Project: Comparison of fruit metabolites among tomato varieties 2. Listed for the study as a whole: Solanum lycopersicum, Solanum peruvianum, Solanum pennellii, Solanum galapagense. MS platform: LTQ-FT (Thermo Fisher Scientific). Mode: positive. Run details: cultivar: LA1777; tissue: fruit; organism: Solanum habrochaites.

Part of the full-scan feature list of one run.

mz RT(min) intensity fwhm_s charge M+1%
771.509 45.71 1.4e4 10 - -
1132.744 45.71 1.1e4 40 - -
469.347 45.71 1.1e4 25 - -
759.558 45.73 4.2e4 113 - -
1120.739 45.73 1.2e4 44 - -
381.037 45.76 2.9e4 64 - -
590.429 45.76 1.8e4 19 - -
359.754 45.76 1.1e4 19 - -
235.182 45.78 6.4e4 25 - -
818.417 45.78 1.5e4 28 - -
591.489 45.80 1.3e4 41 - -
592.504 45.83 3.0e4 44 - -
546.402 45.83 1.8e4 18 - -
810.384 45.83 9.3e3 10 - -
477.281 45.85 1.3e4 28 - -
810.939 45.88 8.7e3 26 - -
308.001 45.90 2.3e4 6 - -
753.556 45.93 6.8e4 44 1 43
591.501 45.93 6.5e4 46 - -
915.610 45.93 4.5e4 46 1 48
1070.862 45.93 1.1e4 12 - -
1368.862 45.93 6.9e3 9 - -
932.636 45.95 4.8e4 46 - -
309.999 45.95 2.5e4 56 - -
758.617 45.95 8.6e3 19 - -
932.593 45.95 8.5e3 12 - -
933.639 46.05 2.6e4 49 - -
308.001 46.05 2.5e4 9 - -
502.375 46.07 1.4e4 18 - -
1124.645 46.07 1.2e4 6 - -
758.509 46.07 1.1e4 19 - -
239.212 46.07 9.1e3 18 - -
610.263 46.10 6.7e3 12 - -
338.343 46.12 2.0e4 25 - -
266.233 46.17 1.7e4 7 - -
610.298 46.17 1.3e4 29 - -
237.188 46.17 8.9e3 10 - -
818.919 46.19 1.2e4 9 - -
376.024 46.22 7.8e3 7 - -
810.452 46.22 7.1e3 9 - -
760.561 46.24 1.1e4 24 - -
311.995 46.24 9.7e3 18 - -
804.507 46.29 7.0e4 14 1 40
1070.861 46.29 1.1e4 36 - -
235.178 46.32 5.0e4 7 - -
381.037 46.32 2.5e4 26 - -
470.359 46.32 1.0e4 67 - -
376.050 46.32 9.3e3 37 - -
803.500 46.34 8.2e4 9 - -
838.537 46.34 5.9e4 11 1 47
705.426 46.34 2.4e4 12 - -
785.489 46.34 1.5e4 9 - -
859.466 46.34 1.4e4 9 - -
697.485 46.34 1.4e4 37 - -
804.487 46.34 7.0e3 11 - -
382.030 46.44 1.9e4 82 - -
1101.661 46.44 8.1e3 37 - -
788.513 46.47 1.4e4 15 - -
818.417 46.49 1.1e4 42 - -
761.583 46.52 1.5e4 15 - -
345.228 46.54 3.4e4 7 - -
738.430 46.54 2.3e4 9 - -
1139.618 46.54 1.2e4 42 - -
469.348 46.54 7.5e3 20 - -
309.999 46.57 2.4e4 17 - -
266.233 46.57 2.1e4 109 - -
760.562 46.57 1.0e4 24 - -
757.543 46.57 1.0e4 18 - -
741.496 46.57 8.8e3 12 - -
541.275 46.57 6.8e3 18 - -
810.384 46.59 9.5e3 24 - -
787.506 46.62 2.0e4 9 - -
378.040 46.72 5.1e4 49 - -
308.001 46.72 3.0e4 7 - -
1367.857 46.72 1.9e4 19 - -
377.047 46.72 1.1e4 43 - -
1253.545 46.77 9.7e3 9 - -
309.998 46.79 2.4e4 24 - -
940.558 46.79 1.6e4 15 - -
540.604 46.79 1.6e4 9 - -
810.439 46.79 1.3e4 26 - -
811.403 46.79 1.1e4 16 - -
379.043 46.79 9.7e3 18 - -
740.499 46.82 2.1e4 15 - -
1366.870 46.82 1.5e4 13 - -
266.234 46.84 1.3e4 12 - -
939.555 46.87 2.3e4 21 - -
609.312 46.87 8.9e3 74 - -
812.420 46.87 7.5e3 12 - -
1102.665 46.89 7.9e3 9 - -
541.618 46.89 7.7e3 10 - -
759.547 46.92 1.7e4 9 - -
846.556 46.92 8.8e3 13 - -
818.920 46.92 8.5e3 10 - -
376.050 46.92 7.3e3 51 - -
1070.861 46.97 1.1e4 27 - -
403.234 47.02 2.4e4 9 - -
757.544 47.02 1.2e4 31 - -
104.166 47.02 1.0e4 10 - -
376.023 47.04 8.8e3 51 - -
249.206 47.07 2.0e4 112 - -
1364.834 47.07 1.0e4 16 - -
1368.856 47.07 1.0e4 13 - -
311.996 47.07 8.7e3 61 - -
958.651 47.09 9.5e3 18 - -
381.037 47.12 2.7e4 52 - -
617.516 47.12 1.3e4 12 - -
1139.617 47.19 1.1e4 15 - -
818.919 47.19 9.0e3 16 - -
611.278 47.19 8.5e3 16 - -
740.462 47.19 8.0e3 12 - -
758.508 47.19 7.6e3 27 - -
540.623 47.19 7.0e3 13 - -
309.998 47.21 2.5e4 25 - -
758.620 47.21 7.1e3 13 - -
482.326 47.24 8.9e3 15 - -
308.001 47.26 2.7e4 60 - -
382.030 47.26 1.8e4 15 - -
540.604 47.26 1.3e4 43 - -
610.305 47.26 7.3e3 40 - -
378.045 47.29 1.8e4 6 - -
818.416 47.31 1.0e4 9 - -
810.438 47.31 9.4e3 24 - -
726.362 47.31 8.7e3 15 - -
740.541 47.34 4.2e4 100 - -
786.607 47.34 2.6e4 43 - -
470.359 47.34 1.2e4 40 - -
810.384 47.34 1.2e4 10 - -
761.582 47.34 1.2e4 15 - -
770.574 47.36 9.7e3 6 - -
740.463 47.36 7.1e3 62 - -
760.561 47.36 6.8e3 18 - -
1139.619 47.39 1.0e4 22 - -
379.044 47.39 6.8e3 13 - -
740.553 47.41 1.8e4 87 - -
862.551 47.44 1.8e4 34 - -
1253.538 47.44 9.3e3 34 - -
697.485 47.46 1.7e4 33 - -
1480.044 47.46 8.4e3 10 - -
376.023 47.46 8.2e3 123 - -
1102.658 47.46 8.1e3 22 - -
469.347 47.46 7.2e3 15 - -
756.585 47.46 7.2e3 21 - -
741.557 47.54 7.4e3 70 - -
699.563 47.56 1.7e4 19 - -
236.177 47.56 8.2e3 12 - -
740.508 47.59 8.5e4 42 1 43
758.588 47.59 2.6e4 6 - -
309.998 47.59 2.3e4 13 - -
609.241 47.59 8.7e3 81 - -
810.437 47.59 8.0e3 10 - -
756.540 47.61 2.7e4 9 - -
382.030 47.61 1.9e4 74 - -
1132.747 47.61 1.2e4 18 - -
1495.747 47.61 1.1e4 19 - -
698.561 47.64 3.7e4 33 - -
235.175 47.64 1.3e4 18 - -
469.348 47.64 9.7e3 7 - -
758.618 47.69 7.0e3 16 - -
600.471 47.74 8.1e3 12 - -
740.508 47.79 7.6e4 21 - -
308.001 47.79 2.2e4 14 - -
741.545 47.79 1.8e4 63 - -
1364.843 47.79 1.1e4 21 - -
553.264 47.81 9.8e3 9 - -
380.044 47.81 7.6e3 15 - -
235.179 47.84 7.9e4 39 - -
811.923 47.86 2.3e4 127 - -
249.206 47.86 1.2e4 6 - -
541.617 47.86 8.7e3 14 - -
810.386 47.86 7.5e3 24 - -
756.520 47.86 7.3e3 18 - -
811.402 47.89 7.6e3 17 - -
746.567 47.89 7.0e3 8 - -
381.037 47.96 2.4e4 13 - -
308.001 47.99 2.5e4 10 - -
1495.749 47.99 1.1e4 16 - -
379.040 48.01 8.3e4 28 - -
756.574 48.01 1.2e4 115 - -
818.918 48.01 1.1e4 17 - -
249.206 48.06 1.5e4 12 - -
1253.534 48.06 1.0e4 12 - -
740.508 48.09 6.0e4 21 - -
309.998 48.09 2.6e4 33 - -
379.034 48.09 1.6e4 17 - -
986.611 48.11 1.9e4 24 - -
540.622 48.11 7.5e3 11 - -
377.046 48.14 9.9e3 38 - -
810.886 48.14 8.7e3 41 - -
378.040 48.19 5.2e4 23 - -
810.437 48.19 1.1e4 17 - -
742.516 48.19 9.6e3 42 - -
758.617 48.19 8.0e3 17 - -
355.285 48.24 3.0e4 8 - -
786.498 48.24 1.8e4 12 - -
757.543 48.24 1.6e4 86 - -
374.259 48.24 1.3e4 8 - -
609.240 48.24 1.0e4 63 - -
758.588 48.29 3.2e4 147 - -
649.562 48.29 1.5e4 6 - -
756.520 48.29 9.6e3 11 - -
787.611 48.34 1.2e4 39 - -
818.416 48.34 1.1e4 29 - -
379.042 48.39 7.8e4 6 - -
760.591 48.39 3.0e4 8 - -
470.358 48.44 1.1e4 41 - -
760.562 48.44 7.6e3 15 - -
818.918 48.47 9.6e3 8 - -
614.487 48.47 7.6e3 17 - -
469.347 48.47 7.0e3 14 - -
378.040 48.49 4.7e4 4 - -
702.539 48.49 1.2e4 20 - -
236.185 48.57 8.3e4 8 - -
249.206 48.59 1.3e4 51 - -
540.604 48.59 1.3e4 19 3 84
377.046 48.59 8.9e3 9 - -
740.509 48.62 3.5e4 22 - -
553.264 48.62 1.3e4 56 - -
810.438 48.62 8.8e3 22 - -
236.178 48.62 8.2e3 24 - -
376.050 48.62 7.3e3 24 - -
810.901 48.64 2.6e4 8 - -
1254.541 48.67 1.2e4 17 - -
309.998 48.69 2.6e4 13 - -
1102.666 48.72 7.8e3 33 - -
760.594 48.72 7.5e3 13 - -
1070.861 48.74 1.1e4 16 - -
380.020 48.74 8.0e3 21 - -
1364.836 48.77 1.0e4 27 - -
307.998 48.77 6.8e3 10 - -
787.610 48.79 1.4e4 41 - -
782.573 48.79 1.3e4 18 - -
570.459 48.79 1.2e4 18 - -
756.541 48.81 3.8e4 13 - -
308.001 48.81 3.0e4 36 - -
1367.856 48.81 2.6e4 19 - -
540.604 48.81 1.5e4 35 - -
1495.746 48.81 1.1e4 11 - -
810.886 48.81 1.1e4 15 - -
610.305 48.81 7.9e3 71 - -
760.559 48.81 6.6e3 23 - -
309.998 48.84 3.0e4 12 - -
1123.643 48.84 2.1e4 15 1 71
382.030 48.84 1.6e4 33 - -
738.492 48.86 3.1e4 20 - -
311.995 48.86 1.4e4 24 - -
1254.548 48.86 1.2e4 11 - -
756.525 48.86 9.1e3 18 - -
1140.620 48.86 9.0e3 6 - -
1118.690 48.86 6.6e3 15 - -
1101.660 48.89 9.1e3 21 - -
756.574 48.91 1.1e4 68 - -
1124.726 48.91 6.8e3 13 - -
739.493 48.94 1.4e4 20 - -
541.618 48.94 8.4e3 24 - -
258.660 49.02 1.1e4 12 - -
611.277 49.04 7.9e3 26 - -
380.043 49.04 6.7e3 23 - -
610.221 49.07 7.7e3 11 - -
702.540 49.09 1.5e4 27 - -
540.622 49.09 8.1e3 20 - -
756.586 49.09 6.6e3 18 - -
266.233 49.12 1.9e4 56 - -
235.175 49.12 9.8e3 14 - -
726.362 49.12 9.3e3 9 - -
810.437 49.12 9.2e3 23 - -
378.040 49.14 4.9e4 9 - -
738.492 49.14 4.4e4 46 1 46
381.036 49.14 2.9e4 12 - -
469.348 49.14 1.0e4 15 - -
760.593 49.14 9.5e3 17 - -
309.998 49.17 2.5e4 20 - -
570.459 49.17 2.1e4 63 - -
1159.756 49.17 9.3e3 11 - -
1140.622 49.17 7.2e3 15 - -
810.886 49.19 7.1e3 6 - -
738.525 49.24 2.3e4 84 - -
1132.747 49.24 1.4e4 31 - -
721.456 49.27 1.1e4 15 - -
609.239 49.29 9.2e3 47 - -
541.283 49.32 2.7e4 30 - -
739.496 49.32 1.8e4 35 - -
540.604 49.32 1.1e4 12 - -
309.998 49.34 2.2e4 6 - -
808.593 49.39 8.2e3 9 - -
309.998 49.42 2.3e4 8 - -
658.512 49.42 1.6e4 33 - -
249.206 49.42 1.5e4 67 - -
818.416 49.42 1.1e4 12 - -
381.036 49.44 2.6e4 26 - -
609.312 49.47 7.8e3 68 - -
1495.752 49.52 9.3e3 6 - -
810.437 49.52 8.1e3 31 - -
1253.542 49.55 1.5e4 31 - -
796.526 49.55 1.3e4 11 - -
738.537 49.55 1.2e4 47 - -
759.592 49.55 1.0e4 56 - -
309.998 49.57 2.8e4 9 - -
482.407 49.57 1.6e4 22 - -
835.536 49.62 7.9e3 8 - -
756.574 49.62 7.3e3 48 - -
378.040 49.65 4.9e4 20 - -
382.030 49.65 1.7e4 41 - -
614.486 49.65 1.6e4 22 - -
810.379 49.67 6.8e3 22 - -
438.376 49.67 6.6e3 15 - -
377.043 49.70 8.3e4 11 - -
336.327 49.70 1.6e4 15 - -
376.023 49.70 6.8e3 51 - -
311.995 49.73 9.0e3 8 - -
818.918 49.75 1.3e4 17 - -
810.888 49.75 8.9e3 8 - -
810.939 49.75 8.6e3 72 - -
541.275 49.75 7.0e3 19 - -
760.559 49.75 6.7e3 25 - -
610.214 49.78 6.8e3 23 - -
457.344 49.80 1.9e4 12 - -
438.380 49.80 1.3e4 14 - -
235.176 49.80 9.1e3 22 - -
756.524 49.80 7.1e3 25 - -
440.317 49.83 3.8e4 11 - -
738.492 49.83 3.3e4 8 - -
1048.597 49.83 1.9e4 8 - -
1142.667 49.83 7.4e3 9 - -
541.617 49.86 9.7e3 26 - -
378.041 49.88 4.7e4 8 - -
610.305 49.88 7.4e3 9 - -
308.001 49.93 3.1e4 104 - -
607.254 49.93 6.7e3 20 - -
398.234 49.96 1.4e4 8 - -
394.354 49.96 1.3e4 25 - -
739.484 49.96 6.9e3 14 - -
758.555 49.98 3.7e4 23 - -
738.492 49.98 2.4e4 15 - -
1132.747 49.98 1.1e4 33 - -
811.402 49.98 1.1e4 69 - -
469.347 50.01 9.2e3 15 - -
540.622 50.01 8.0e3 20 - -
835.538 50.03 7.2e3 14 - -
266.233 50.06 1.9e4 75 - -
380.040 50.06 1.0e4 37 - -
309.998 50.09 2.6e4 57 - -
526.433 50.09 1.9e4 17 - -
540.939 50.09 1.2e4 12 - -
376.050 50.09 1.2e4 40 - -
610.263 50.09 9.8e3 17 - -
469.348 50.09 8.1e3 42 - -
782.572 50.11 9.8e3 39 - -
812.421 50.16 1.2e4 17 - -
391.285 50.19 2.3e4 17 - -
430.376 50.19 9.5e3 16 - -
818.918 50.19 8.1e3 12 - -
237.187 50.19 7.6e3 22 - -
381.037 50.21 2.9e4 43 - -
541.275 50.21 7.5e3 26 - -
758.554 50.24 4.0e4 23 - -
382.030 50.24 1.6e4 33 - -
380.043 50.24 8.8e3 46 - -
378.040 50.27 4.8e4 16 - -
625.277 50.27 8.2e3 6 - -
422.301 50.29 1.3e4 17 - -
422.306 50.32 7.8e4 14 1 28
1048.595 50.32 4.1e4 13 1 48
457.344 50.32 3.6e4 16 - -
738.493 50.35 1.7e4 17 - -
1125.649 50.35 7.6e3 29 - -
447.384 50.37 2.0e4 48 - -
541.283 50.40 3.1e4 49 - -
438.380 50.40 1.3e4 29 - -
1139.696 50.40 8.1e3 17 - -
430.377 50.42 1.8e4 43 - -
818.416 50.42 1.2e4 65 - -
1120.734 50.42 9.2e3 86 - -
1123.721 50.42 7.7e3 72 - -
429.367 50.55 1.0e4 34 - -
1119.734 50.58 2.7e4 185 - -
235.176 50.58 1.2e4 26 - -
808.588 50.58 9.4e3 23 - -
609.240 50.63 8.3e3 63 - -
811.923 50.65 2.3e4 33 - -
394.353 50.65 1.1e4 15 - -
757.543 50.65 9.3e3 72 - -
429.374 50.68 5.8e4 51 - -
758.555 50.68 3.5e4 40 - -
381.036 50.68 3.1e4 24 - -
811.403 50.68 9.9e3 18 - -
378.020 50.68 8.8e3 74 - -
540.604 50.70 1.7e4 51 - -
1253.537 50.70 1.5e4 15 - -
1118.687 50.70 8.7e3 35 - -
553.263 50.73 1.5e4 11 - -
744.556 50.73 1.2e4 52 - -
818.918 50.78 1.4e4 35 - -
311.995 50.80 9.7e3 37 - -
308.001 50.83 2.9e4 17 - -
545.946 50.83 8.1e3 6 - -
540.956 50.83 6.6e3 32 - -
381.036 50.85 3.4e4 75 - -
266.233 50.85 1.5e4 29 - -
756.586 50.88 7.3e3 11 - -
